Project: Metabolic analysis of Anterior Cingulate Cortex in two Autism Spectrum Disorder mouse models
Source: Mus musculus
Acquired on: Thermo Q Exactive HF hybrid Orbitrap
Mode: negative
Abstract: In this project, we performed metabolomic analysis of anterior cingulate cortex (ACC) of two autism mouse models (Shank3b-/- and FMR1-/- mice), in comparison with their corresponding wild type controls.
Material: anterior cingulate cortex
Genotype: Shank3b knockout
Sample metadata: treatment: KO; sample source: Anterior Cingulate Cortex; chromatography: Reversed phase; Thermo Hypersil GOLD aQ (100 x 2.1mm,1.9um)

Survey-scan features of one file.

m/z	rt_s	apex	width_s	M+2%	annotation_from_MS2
130.9446	449	1.5e6	33	-
121.0299	471	1.2e6	4	-
130.9446	486	1.7e6	19	-
130.9446	488	1.7e6	6	-
130.9446	511	1.8e6	19	-
116.9218	516	1.5e6	1	-
130.9446	527	1.9e6	10	-
200.8595	535	4.4e6	310	-
116.9289	535	1.5e7	400	-
159.9396	535	2.6e6	554	-
130.9446	535	2.3e6	26	-
160.9361	536	9.6e6	250	-
1239.3685	536	5.6e6	5	-
1240.1204	536	5.0e6	5	-
1239.1180	536	2.0e6	5	-
1239.6190	536	7.6e6	5	1
149.0612	537	3.1e7	4	-
130.9446	555	1.9e6	2	-
130.9446	580	2.4e6	46	-
143.1082	646	1.4e6	7	-
242.1769	649	5.1e6	4	1	C13H24NO3-
118.9247	649	1.2e6	49	-
130.9446	650	2.3e6	55	-
143.1082	679	3.7e6	4	-
130.9447	683	2.4e6	49	-
351.2186	688	2.2e6	4	-
315.1974	688	1.7e6	4	-
333.2081	688	1.4e6	4	-
353.2343	690	6.0e6	4	3
239.0680	698	3.3e6	4	-	C10H11N2O5-
236.1060	712	2.9e6	4	-
221.1554	712	1.5e6	3	-
293.1767	713	7.4e6	4	2
130.9446	719	4.4e6	27	3
374.2457	719	3.6e7	5	3
434.2671	719	5.8e6	5	4
204.9429	719	1.9e6	321	-
118.9247	719	1.6e6	20	-
445.1874	725	6.2e7	5	5
431.1722	725	1.4e6	5	-
134.8951	725	2.8e6	177	-
217.8545	725	1.2e6	92	-
142.9254	726	3.6e6	335	-
157.1239	727	3.3e7	4	-
160.9361	727	9.8e6	18	-
216.8544	727	5.2e6	99	-
306.0460	728	1.2e6	75	-
230.9393	729	1.2e6	129	-
223.0290	733	5.8e6	4	-
239.0603	733	3.0e6	4	-	C8H15O6S-
174.9516	733	1.5e6	33	-
232.0474	734	1.8e6	13	-
158.9396	735	4.4e6	13	-
113.9267	736	1.3e6	146	-
115.9211	736	3.4e7	197	1
132.9240	737	3.1e6	8	-
100.9340	737	3.0e6	13	-
219.0281	738	6.3e6	15	-
218.0317	738	7.6e6	15	-
217.0354	738	3.6e6	17	-
233.0437	739	1.4e6	13	-
160.9361	761	8.7e6	91	-
261.0424	761	2.1e6	196	-
230.9393	761	1.2e6	106	-
473.2189	761	2.5e7	5	6
204.9429	762	1.7e6	124	-
171.1395	764	1.0e7	3	-
179.1083	764	3.0e6	7	-
216.8544	765	5.6e6	116	-
279.1973	768	8.3e6	3	2	FA 17:3;O, C17H28O3 [M-H]-
235.1709	769	4.8e6	5	1
257.1765	769	2.6e6	4	-
313.2393	773	6.4e6	4	2	C18H33O4-
282.2082	778	2.4e6	16	-
277.1452	779	1.2e6	4	-	C16H21O4-
269.2130	780	4.5e6	4	2
262.0388	780	3.6e6	202	-
263.0352	781	2.4e6	199	-
306.0460	781	1.7e6	117	-
217.8545	781	1.2e6	116	-
315.2549	782	2.3e6	3	2
313.0795	790	1.2e6	5	-
271.2286	791	2.2e6	5	-
269.2130	792	1.7e6	4	-
315.2550	793	3.6e6	4	2
305.0496	794	1.3e6	116	-
185.1553	794	4.9e6	4	-
233.1553	796	3.6e6	4	-
269.2129	799	2.3e6	4	-
241.1816	799	1.4e6	3	-
317.2131	800	1.9e6	3	2
295.2287	802	6.5e6	4	2
220.0274	803	1.6e6	133	-
243.1972	804	1.5e6	3	-
269.2129	808	2.6e6	3	-	C16H29O3-
343.2288	812	1.6e6	10	-
319.2286	815	3.4e7	4	3	FA 20:4;O, C20H32O3 [M-H]-
250.1456	815	1.2e7	4	1
271.2286	815	1.6e6	4	-
269.2129	817	4.3e6	4	-	C16H29O3-
